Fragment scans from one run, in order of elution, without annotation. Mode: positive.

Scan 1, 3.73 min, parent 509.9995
MODERATE (15–50 %): [442.482; 451.489; 424.473; 247.939; 406.993; 368.947; 409.870; 480.488; 331.212; 392.140; 424.074; 397.145; 489.907]
INTENSE (> 50 %): [395.484]

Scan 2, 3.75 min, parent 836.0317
FAINT (≤ 15 %): [501.013; 677.868; 769.030; 735.096; 655.952; 411.030; 799.206]
MODERATE (15–50 %): [808.996; 563.972; 675.976; 624.951; 724.743]
INTENSE (> 50 %): [807.996; 836.040]

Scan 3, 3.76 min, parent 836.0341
FAINT (≤ 15 %): [612.934; 646.816; 388.161; 726.581; 808.998; 536.991; 593.014; 605.877; 306.041; 222.973; 534.098]
MODERATE (15–50 %): [639.121]
INTENSE (> 50 %): [808.006; 836.042]

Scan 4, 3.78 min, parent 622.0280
FAINT (≤ 15 %): [233.087; 461.024; 353.030; 595.214; 541.006; 357.381; 413.964; 380.867; 344.943; 540.009; 333.283; 476.001; 362.918]
INTENSE (> 50 %): [622.035]

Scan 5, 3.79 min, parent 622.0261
FAINT (≤ 15 %): [425.018; 317.133; 602.010; 530.984; 425.911; 233.077; 432.853; 500.746; 434.895; 313.105; 558.020; 470.825]
MODERATE (15–50 %): [560.019]
INTENSE (> 50 %): [622.026]

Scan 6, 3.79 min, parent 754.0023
FAINT (≤ 15 %): [283.087; 588.995; 530.989; 436.042; 287.002; 584.970; 454.512; 413.258; 364.893; 255.116; 415.240]
MODERATE (15–50 %): [713.965; 712.947]
INTENSE (> 50 %): [711.955]

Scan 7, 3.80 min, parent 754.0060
FAINT (≤ 15 %): [714.951; 712.996; 712.956; 599.949; 263.002; 332.840; 455.067; 562.310; 616.843; 712.645; 521.078; 711.807]
MODERATE (15–50 %): [713.953]
INTENSE (> 50 %): [711.952]

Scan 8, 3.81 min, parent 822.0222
FAINT (≤ 15 %): [550.910; 471.004; 451.941; 597.801; 610.792; 670.114; 763.896; 417.916; 598.978; 689.999]
MODERATE (15–50 %): [328.912; 440.823; 276.028]
INTENSE (> 50 %): [822.014]

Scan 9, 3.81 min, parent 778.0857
FAINT (≤ 15 %): [482.568; 633.880; 432.022; 603.049; 236.010; 331.200; 640.733; 695.983; 505.175; 577.510; 585.003; 240.928]
MODERATE (15–50 %): [694.988]
INTENSE (> 50 %): [693.990]

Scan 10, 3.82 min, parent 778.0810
FAINT (≤ 15 %): [492.019; 271.038; 676.974; 371.059; 530.099; 514.442; 645.719; 337.148; 486.974; 774.571; 497.950; 508.892]
MODERATE (15–50 %): [694.986]
INTENSE (> 50 %): [693.992]

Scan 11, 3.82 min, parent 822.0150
FAINT (≤ 15 %): [621.992; 721.099; 555.177; 215.005; 453.460; 819.535; 468.108; 660.036; 667.916; 480.130; 620.975; 552.976]
MODERATE (15–50 %): [554.018]
INTENSE (> 50 %): [822.018]

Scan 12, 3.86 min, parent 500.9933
MODERATE (15–50 %): [339.982; 349.059]
INTENSE (> 50 %): [325.989; 395.987; 433.486; 395.480; 249.117; 273.105; 386.982; 342.916; 480.483; 404.498; 441.294; 432.476]

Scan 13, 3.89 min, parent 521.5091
MODERATE (15–50 %): [442.486; 412.785; 362.055; 312.967; 432.487; 361.997; 497.479; 357.233; 373.921; 482.468]
INTENSE (> 50 %): [395.477; 424.475; 480.492; 451.485]

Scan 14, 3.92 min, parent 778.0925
FAINT (≤ 15 %): [606.649; 623.270; 375.932; 508.988; 528.852; 558.812; 605.079; 445.763; 626.612; 718.284; 561.962; 490.991]
MODERATE (15–50 %): [694.990]
INTENSE (> 50 %): [693.993]

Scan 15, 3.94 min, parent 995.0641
FAINT (≤ 15 %): [922.091; 220.168; 725.248; 895.071; 431.970; 741.792; 781.115; 899.817; 656.753; 689.175; 709.976; 852.952]
MODERATE (15–50 %): [923.011]
INTENSE (> 50 %): [922.010]

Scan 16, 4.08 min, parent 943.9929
FAINT (≤ 15 %): [901.998; 498.491; 908.902; 878.890; 784.883; 540.286; 834.505; 499.104; 496.374; 661.785; 769.998; 661.664; 404.485]
INTENSE (> 50 %): [943.994]

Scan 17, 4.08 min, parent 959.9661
FAINT (≤ 15 %): [873.177; 262.036; 451.486; 734.842; 716.769; 839.130; 602.781; 595.018; 363.415; 758.787; 576.928; 562.754; 871.080]
INTENSE (> 50 %): [957.983]

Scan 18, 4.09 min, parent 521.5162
INTENSE (> 50 %): [453.948; 440.906; 217.087; 247.087; 313.975; 454.930; 349.218; 231.154; 271.158; 310.919; 459.174; 256.962; 242.962; 350.885]

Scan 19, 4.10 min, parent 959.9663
FAINT (≤ 15 %): [739.784; 713.016; 522.970; 489.496; 423.461; 612.845; 583.070; 700.427; 756.020; 721.058; 864.973; 749.902; 854.867]
INTENSE (> 50 %): [957.999]

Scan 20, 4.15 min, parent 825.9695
FAINT (≤ 15 %): [349.184; 261.103; 691.006; 563.314; 365.163; 264.985; 711.967; 628.723; 822.888; 504.888; 815.981; 725.806]
MODERATE (15–50 %): [822.009]
INTENSE (> 50 %): [825.969]

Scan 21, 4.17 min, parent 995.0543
FAINT (≤ 15 %): [328.067; 713.887; 493.988; 434.007; 310.187; 738.987; 833.629; 665.025; 659.883; 919.125; 315.173; 783.858]
MODERATE (15–50 %): [923.015]
INTENSE (> 50 %): [922.012]

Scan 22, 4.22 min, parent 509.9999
MODERATE (15–50 %): [407.254; 395.991; 498.525; 433.479; 349.965; 172.035; 406.950; 396.121; 442.978; 395.484; 468.870; 434.955]
INTENSE (> 50 %): [424.477; 451.489]

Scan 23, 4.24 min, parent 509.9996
MODERATE (15–50 %): [454.953; 498.494; 424.462; 480.479; 425.994; 283.962; 330.971; 405.876; 376.978; 411.490; 252.937; 426.458; 433.945]
INTENSE (> 50 %): [395.485]

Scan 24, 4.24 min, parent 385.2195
FAINT (≤ 15 %): [341.230; 195.096; 339.223; 341.313; 209.975; 295.193; 247.084; 257.058; 281.132; 365.313; 194.105; 239.030; 347.093]
INTENSE (> 50 %): [385.219]

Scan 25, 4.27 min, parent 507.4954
MODERATE (15–50 %): [391.145; 433.471; 424.976; 451.479; 404.477; 368.987; 385.472; 380.400; 419.150; 261.035]
INTENSE (> 50 %): [424.473; 395.479; 415.144; 442.483]

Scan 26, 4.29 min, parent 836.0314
FAINT (≤ 15 %): [505.415; 544.417; 246.003; 279.020; 753.037; 299.063; 691.925; 576.933; 553.010; 516.970; 282.169]
MODERATE (15–50 %): [809.008]
INTENSE (> 50 %): [808.002; 836.034]

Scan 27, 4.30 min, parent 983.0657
FAINT (≤ 15 %): [526.516; 943.996; 466.464; 907.638; 640.287; 582.767; 967.528; 380.989; 858.746; 678.960; 804.868; 539.011]
MODERATE (15–50 %): [923.014]
INTENSE (> 50 %): [922.008]

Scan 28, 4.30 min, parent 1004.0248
FAINT (≤ 15 %): [763.717; 481.836; 649.488; 944.998; 442.812; 908.871; 676.741; 730.982; 770.768; 863.546; 769.914]
MODERATE (15–50 %): [678.878; 890.698]
INTENSE (> 50 %): [943.997]

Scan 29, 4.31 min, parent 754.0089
FAINT (≤ 15 %): [712.956; 579.934; 707.993; 712.292; 479.160; 409.036; 263.915; 217.107; 496.942; 235.090; 382.972; 577.193]
MODERATE (15–50 %): [713.948]
INTENSE (> 50 %): [711.953]

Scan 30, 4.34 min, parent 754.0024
FAINT (≤ 15 %): [616.986; 598.982; 601.951; 467.050; 559.940; 630.970; 489.935; 556.172; 525.873; 288.977; 417.106]
MODERATE (15–50 %): [713.960; 712.953]
INTENSE (> 50 %): [711.947]

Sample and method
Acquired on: maXis
Method: C18 reversed phase, ESI, maXis Q-TOF
Run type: standard
Data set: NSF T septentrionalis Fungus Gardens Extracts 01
